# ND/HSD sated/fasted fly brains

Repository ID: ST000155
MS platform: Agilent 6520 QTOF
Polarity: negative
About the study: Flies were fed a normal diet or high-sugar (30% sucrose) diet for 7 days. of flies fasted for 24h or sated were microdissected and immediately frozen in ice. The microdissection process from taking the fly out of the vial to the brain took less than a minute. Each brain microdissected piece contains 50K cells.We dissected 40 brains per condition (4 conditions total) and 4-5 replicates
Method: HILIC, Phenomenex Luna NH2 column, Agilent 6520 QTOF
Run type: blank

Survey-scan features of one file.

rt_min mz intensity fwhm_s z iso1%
29.95 247.053 7.1e2 11 - -
29.95 233.044 6.9e2 13 - -
29.95 152.931 6.1e2 18 - -
29.97 260.918 7.7e2 15 - -
29.99 314.901 8.8e2 11 - -
29.99 209.070 8.7e2 13 - -
29.99 958.974 7.6e2 20 - -
29.99 212.911 6.7e2 14 - -
30.00 881.018 5.3e2 25 - -
30.02 233.041 9.1e2 16 - -
30.02 339.900 9.1e2 23 - -
30.02 700.798 6.0e2 26 - -
30.04 276.926 6.1e2 9 - -
30.04 227.201 5.9e2 31 - -
30.05 538.945 5.5e2 25 - -
30.07 235.182 7.9e2 44 - -
30.07 313.908 7.2e2 11 - -
30.07 176.930 7.1e2 5 - -
30.07 442.874 6.6e2 16 - -
30.07 605.997 6.4e2 35 - -
30.09 364.888 7.3e2 25 - -
30.10 312.982 6.3e2 21 - -
30.12 209.066 6.6e2 26 - -
30.14 413.822 9.7e2 11 - -
30.15 353.857 7.6e2 19 - -
30.15 272.880 6.3e2 24 - -
30.17 314.905 9.8e2 14 - -
30.17 354.860 7.4e2 13 - -
30.19 1042.042 6.0e2 10 - -
30.20 596.815 8.7e2 33 - -
30.20 339.895 7.0e2 11 - -
30.24 417.081 5.6e2 13 - -
30.25 249.022 8.5e2 15 - -
30.25 399.864 7.8e2 12 - -
30.25 374.849 7.4e2 16 - -
30.27 330.918 9.7e2 13 - -
30.27 760.772 5.4e2 6 - -
30.29 275.880 5.4e2 19 - -
30.29 716.758 5.2e2 27 - -
30.30 209.069 7.5e2 17 - -
30.30 117.000 7.3e2 7 - -
30.30 293.175 5.7e2 18 - -
30.30 233.046 5.5e2 11 - -
30.32 209.935 8.5e2 13 - -
30.32 196.903 8.3e2 25 - -
30.32 141.016 5.6e2 20 - -
30.32 426.081 5.2e2 13 - -
30.34 259.919 1.2e3 14 - -
30.34 958.974 8.6e2 51 - -
30.34 114.928 5.6e2 8 - -
30.34 313.908 5.3e2 29 - -
30.35 356.994 1.2e3 42 - -
30.35 314.903 7.0e2 17 - -
30.35 553.818 6.8e2 80 - -
30.35 287.909 6.4e2 14 - -
30.35 297.028 5.4e2 15 - -
30.37 138.934 5.5e2 9 - -
30.39 311.908 7.4e2 11 - -
30.39 272.884 6.4e2 13 - -
30.39 275.105 5.8e2 33 - -
30.39 595.791 5.4e2 7 - -
30.40 441.872 1.1e3 73 - -
30.40 253.018 1.0e3 34 - -
30.40 379.909 7.8e2 23 - -
30.44 760.766 6.0e2 42 - -
30.44 138.018 5.4e2 11 - -
30.45 276.931 6.3e2 28 - -
30.45 640.781 5.5e2 24 - -
30.47 260.920 9.3e2 85 - -
30.47 596.814 8.9e2 43 - -
30.47 657.791 8.8e2 96 - -
30.47 881.029 6.3e2 23 - -
30.47 366.884 5.3e2 7 - -
30.49 969.002 8.4e2 76 - -
30.49 330.912 7.5e2 10 - -
30.49 233.045 7.0e2 22 - -
30.49 195.034 5.9e2 32 - -
30.49 319.891 5.3e2 19 - -
30.52 294.890 1.1e3 30 - -
30.52 969.012 5.4e2 7 - -
30.54 249.025 7.5e2 6 - -
30.55 502.837 7.1e2 39 - -
30.55 364.892 6.4e2 18 - -
30.57 214.913 1.0e3 95 - -
30.57 354.856 8.1e2 33 - -
30.57 260.915 7.1e2 14 - -
30.57 152.932 6.4e2 15 - -
30.57 640.782 5.8e2 44 - -
30.57 98.952 5.6e2 18 - -
30.57 227.204 5.5e2 9 - -
30.59 199.169 7.7e2 55 - -
30.60 399.862 8.1e2 13 - -
30.62 287.912 8.8e2 35 - -
30.62 227.201 7.1e2 9 - -
30.62 434.101 6.1e2 16 - -
30.62 372.866 5.5e2 11 - -
30.62 168.963 5.2e2 17 - -
30.64 253.021 9.7e2 14 - -
30.64 177.042 8.5e2 10 - -
30.64 374.851 7.4e2 23 - -
30.64 417.073 6.8e2 13 - -
30.64 314.899 6.8e2 8 - -
30.64 138.020 5.4e2 7 - -
30.65 807.992 1.0e3 21 - -
30.65 1042.039 9.7e2 22 - -
30.65 165.020 8.0e2 43 - -
30.65 417.075 7.0e2 29 - -
30.65 272.879 6.6e2 18 - -
30.65 1010.024 6.5e2 20 - -
30.65 1016.989 5.6e2 44 - -
30.65 261.059 5.5e2 17 - -
30.67 235.181 7.1e2 8 - -
30.67 117.001 5.5e2 29 - -
30.69 330.917 9.4e2 40 - -
30.69 502.843 5.2e2 6 - -
30.70 138.936 6.0e2 44 - -
30.70 597.818 5.3e2 19 - -
30.74 214.915 1.1e3 19 - -
30.74 141.017 5.3e2 20 - -
30.75 259.918 1.0e3 13 - -
30.75 314.903 7.4e2 4 - -
30.77 413.874 8.9e2 11 - -
30.79 193.054 1.1e3 134 - -
30.79 339.898 7.3e2 55 - -
30.79 372.866 6.3e2 15 - -
30.80 622.824 6.2e2 31 1 57
30.80 173.076 5.6e2 8 - -
30.82 655.793 5.9e2 17 - -
30.84 1031.981 9.0e2 110 - -
30.84 297.030 6.8e2 19 - -
30.84 233.042 6.3e2 9 - -
30.85 247.047 8.7e2 23 - -
30.85 227.204 6.3e2 8 - -
30.85 356.849 5.2e2 22 - -
30.87 358.876 9.2e2 15 - -
30.87 596.821 6.8e2 8 - -
30.87 129.092 5.5e2 16 - -
30.89 501.843 6.7e2 12 - -
30.89 212.913 6.4e2 12 - -
30.89 490.804 5.7e2 24 - -
30.89 434.098 5.6e2 12 - -
30.89 275.108 5.5e2 20 - -
30.90 311.908 8.7e2 29 - -
30.90 314.901 8.3e2 16 - -
30.90 150.935 7.7e2 20 - -
30.90 371.867 6.1e2 40 - -
30.92 209.068 7.4e2 8 - -
30.94 249.025 7.9e2 15 - -
30.94 379.909 7.4e2 23 - -
30.94 194.903 6.8e2 10 - -
30.94 174.058 5.4e2 15 - -
30.95 272.882 7.4e2 10 - -
30.95 173.077 6.8e2 67 - -
30.95 112.986 5.2e2 51 - -
30.97 196.904 8.0e2 25 - -
30.97 212.917 6.2e2 7 - -
30.97 332.911 5.6e2 16 - -
30.97 120.040 5.4e2 14 - -
30.99 194.938 1.1e3 47 - -
30.99 958.972 7.8e2 20 - -
31.02 1010.020 6.1e2 14 - -
31.04 141.017 5.5e2 62 - -
31.05 247.051 8.2e2 7 - -
31.05 374.854 7.1e2 49 - -
31.07 364.889 7.8e2 24 - -
31.09 235.181 8.6e2 67 - -
31.09 442.869 8.4e2 77 - -
31.09 612.785 7.4e2 22 - -
31.09 706.992 7.4e2 6 - -
31.09 199.171 5.7e2 15 - -
31.10 294.889 9.3e2 31 - -
31.10 399.863 7.5e2 33 - -
31.10 312.984 7.4e2 22 - -
31.10 209.068 7.3e2 25 - -
31.10 275.106 6.6e2 24 - -
31.12 330.914 7.6e2 17 - -
31.12 639.784 7.0e2 37 - -
31.12 194.902 6.6e2 25 - -
31.12 560.802 6.5e2 34 - -
31.12 241.217 5.5e2 6 - -
31.14 233.047 8.8e2 18 - -
31.14 209.072 6.5e2 9 - -
31.14 417.075 6.1e2 9 - -
31.15 253.019 1.2e3 28 - -
31.17 364.887 7.8e2 12 - -
31.17 345.013 5.9e2 17 - -
31.17 881.020 5.8e2 7 - -
31.19 314.906 7.5e2 13 - -
31.24 520.853 8.8e2 7 - -
31.24 314.900 5.8e2 8 - -
31.25 358.876 7.4e2 21 - -
31.25 150.938 7.3e2 10 - -
31.25 400.861 5.2e2 7 - -
31.27 499.844 9.5e2 106 - -
31.27 199.169 7.7e2 51 - -
31.27 168.961 6.5e2 16 - -
31.27 502.833 5.5e2 21 - -
31.29 287.911 8.3e2 35 - -
31.29 655.793 6.2e2 46 - -
31.29 379.911 5.3e2 10 - -
31.30 259.921 1.1e3 58 - -
31.30 594.775 8.2e2 49 - -
31.30 297.028 5.6e2 20 - -
31.32 233.045 7.8e2 8 - -
31.34 417.069 6.8e2 7 - -
31.34 339.897 6.6e2 92 - -
31.37 247.048 7.8e2 15 - -
31.37 364.891 7.1e2 32 - -
31.37 415.870 6.5e2 8 - -
31.39 177.042 1.2e3 41 - -
31.39 253.022 1.1e3 15 - -
31.40 415.875 1.2e3 59 - -
31.40 137.937 8.2e2 46 - -
31.40 538.941 6.1e2 24 - -
31.40 138.935 5.9e2 7 - -
31.42 681.798 5.2e2 19 - -
31.44 314.900 7.6e2 6 - -
31.44 478.837 7.1e2 52 - -
31.45 417.074 5.4e2 42 - -
31.47 165.021 5.9e2 15 - -
31.49 442.872 5.7e2 13 - -
31.50 434.970 9.2e2 79 - -
31.50 212.913 5.7e2 17 - -
31.50 581.812 5.3e2 19 - -
31.52 330.914 9.4e2 6 - -
31.54 533.812 1.0e3 44 - -
31.54 413.868 9.4e2 13 - -
31.54 121.029 9.0e2 17 - -
31.54 168.963 6.2e2 39 - -
31.54 129.091 5.7e2 18 - -
31.55 205.159 6.2e2 15 - -
31.55 560.806 5.7e2 29 - -
31.57 177.042 1.1e3 19 - -
31.57 115.077 9.8e2 18 - -
31.57 596.815 5.4e2 8 - -
31.60 356.994 1.1e3 34 - -
31.60 150.936 6.9e2 12 - -
31.60 379.911 5.6e2 18 - -
31.62 330.987 6.6e2 16 - -
31.62 152.931 5.9e2 45 - -
31.62 174.059 5.6e2 21 - -
31.64 257.927 1.1e3 9 - -
31.64 311.906 7.8e2 27 - -
31.64 272.880 6.4e2 34 - -
31.64 639.789 5.2e2 9 - -
31.64 596.821 5.2e2 8 - -
31.67 969.001 7.3e2 28 - -
31.67 478.834 6.0e2 10 - -
31.69 294.891 9.7e2 11 - -
31.69 416.873 9.4e2 26 - -
31.69 413.874 9.3e2 13 - -
31.69 165.020 6.1e2 21 - -
31.69 908.054 5.6e2 31 - -
31.69 605.998 5.4e2 13 - -
31.69 112.985 5.2e2 34 - -
31.70 275.107 5.4e2 32 - -
31.70 727.988 5.1e2 20 - -
31.72 579.816 1.1e3 135 - -
31.72 247.048 7.7e2 14 - -
31.74 314.902 8.3e2 15 - -
31.74 354.857 7.5e2 13 - -
31.74 194.901 6.2e2 14 - -
31.75 253.020 1.0e3 43 - -
31.75 691.972 9.8e2 31 - -
31.75 374.851 7.8e2 17 - -
31.75 209.068 7.0e2 21 - -
31.75 807.990 6.2e2 70 - -
31.75 622.821 5.2e2 10 - -
31.77 312.984 6.5e2 35 - -
31.79 249.023 9.6e2 10 - -
31.79 115.075 8.6e2 9 - -
31.79 293.176 6.7e2 11 - -
31.80 294.891 7.1e2 16 - -
31.80 256.236 6.5e2 7 - -
31.80 356.850 5.5e2 38 - -
31.80 379.906 5.4e2 12 - -
31.82 399.864 6.4e2 21 - -
31.82 448.987 5.3e2 27 - -
31.84 434.971 8.2e2 6 - -
31.84 311.905 6.3e2 35 - -
31.85 196.903 5.9e2 32 - -
31.87 430.835 8.3e2 37 - -
31.89 434.967 8.3e2 10 - -
31.89 177.038 7.0e2 8 - -
31.89 254.909 5.2e2 15 - -
31.92 115.077 1.2e3 5 - -
31.92 968.990 7.9e2 7 - -
31.92 314.904 7.2e2 15 - -
31.92 441.876 6.5e2 8 - -
31.92 212.075 5.5e2 12 - -
31.95 199.168 8.7e2 6 - -
31.97 257.926 7.7e2 5 - -
31.99 458.830 1.1e3 27 - -
31.99 249.022 6.6e2 7 - -
31.99 605.996 5.3e2 35 - -
32.00 121.031 8.2e2 40 - -
32.00 330.918 7.9e2 23 - -
32.00 413.867 6.8e2 9 - -
32.00 256.237 6.7e2 17 - -
32.00 501.837 5.8e2 12 - -
32.02 612.784 6.0e2 33 - -
32.02 442.871 6.0e2 29 - -
32.02 728.000 5.7e2 11 - -
32.02 596.823 5.2e2 10 - -
32.04 293.888 8.8e2 9 - -
32.04 312.986 6.2e2 33 - -
32.04 137.934 5.7e2 10 - -
32.04 364.889 5.4e2 7 - -
32.05 247.051 9.0e2 9 - -
32.05 358.880 6.9e2 83 - -
32.07 1042.051 6.2e2 11 - -
32.09 212.913 7.3e2 30 - -
32.10 413.822 5.1e2 15 - -
32.12 235.179 1.0e3 6 - -
32.12 417.078 7.1e2 8 - -
32.12 455.830 6.5e2 11 - -
32.14 434.971 8.9e2 41 - -
32.15 196.906 6.8e2 25 - -
32.15 374.855 5.7e2 20 - -
32.17 656.792 9.0e2 30 - -
32.17 314.901 7.9e2 42 - -
32.17 261.058 5.6e2 8 - -
32.19 441.870 9.0e2 47 - -
32.19 212.076 5.3e2 9 - -
32.20 596.815 5.3e2 11 - -
32.20 114.926 5.2e2 29 - -
32.20 194.904 5.1e2 5 - -
32.24 501.834 6.0e2 7 - -
32.24 399.859 5.1e2 10 - -
32.25 235.181 6.1e2 24 - -
32.25 364.891 5.6e2 16 - -
32.25 538.946 5.3e2 31 - -
32.27 247.050 7.7e2 12 - -
32.27 199.171 7.3e2 40 - -
32.29 259.923 8.5e2 6 - -
32.29 994.034 5.4e2 68 - -
32.29 271.088 5.2e2 8 - -
32.30 417.074 8.5e2 38 - -
32.32 594.778 7.5e2 10 - -
32.32 256.233 5.7e2 11 - -
32.34 193.052 1.2e3 12 - -
32.35 193.055 1.2e3 69 - -
32.37 293.891 1.0e3 58 - -
32.37 330.915 7.5e2 43 - -
32.37 354.854 5.7e2 47 - -
32.40 501.837 6.9e2 76 - -
32.42 249.025 9.4e2 8 - -
32.42 434.099 5.8e2 30 - -
32.44 413.876 8.3e2 13 - -
32.44 253.021 8.0e2 20 - -
32.44 353.860 6.0e2 35 - -
32.44 379.909 5.1e2 21 - -
32.45 247.045 8.2e2 8 - -
32.45 594.774 7.8e2 13 - -
32.45 294.888 7.2e2 10 - -
32.45 908.049 6.3e2 14 - -
32.45 436.090 5.3e2 9 - -
32.50 415.875 9.6e2 25 - -
32.50 520.847 6.9e2 52 - -
32.50 129.092 5.7e2 28 - -
32.50 442.873 5.3e2 7 - -
32.52 247.052 9.3e2 9 - -
32.52 439.876 9.2e2 63 - -
32.52 501.832 5.9e2 9 - -
32.52 297.025 5.4e2 19 - -
32.54 177.039 7.7e2 6 - -
32.54 253.017 6.7e2 8 - -
32.54 807.982 5.2e2 13 - -
32.55 294.890 7.8e2 12 - -
32.55 413.823 6.3e2 10 - -
32.55 272.879 5.5e2 5 - -
32.59 194.939 8.9e2 8 - -
32.59 214.913 6.5e2 30 - -
32.59 657.793 5.2e2 29 - -
32.60 311.908 6.6e2 14 - -
32.64 177.042 7.3e2 7 - -
32.65 233.042 6.8e2 8 - -
32.67 121.028 6.2e2 24 - -
32.69 399.861 6.5e2 24 - -
32.72 311.904 6.6e2 31 - -
32.72 416.869 5.9e2 5 - -
32.74 682.787 6.0e2 40 1 60
32.74 442.867 5.7e2 12 - -
32.74 502.838 5.4e2 16 - -
32.75 533.811 5.9e2 30 - -
32.77 458.835 5.8e2 6 - -
32.79 233.922 1.2e3 17 - -
32.79 638.781 7.4e2 117 - -
32.79 235.183 6.7e2 33 - -
32.79 134.971 5.9e2 9 - -
32.80 314.898 6.1e2 5 - -
32.82 233.046 8.4e2 29 - -
32.82 379.910 5.9e2 15 - -
32.82 212.915 5.3e2 12 - -
32.84 247.044 8.5e2 15 - -
32.87 968.996 8.5e2 14 - -
32.87 1016.985 5.8e2 32 - -
32.89 235.179 7.6e2 17 - -
32.89 499.838 5.2e2 14 - -
32.90 458.831 7.3e2 20 - -
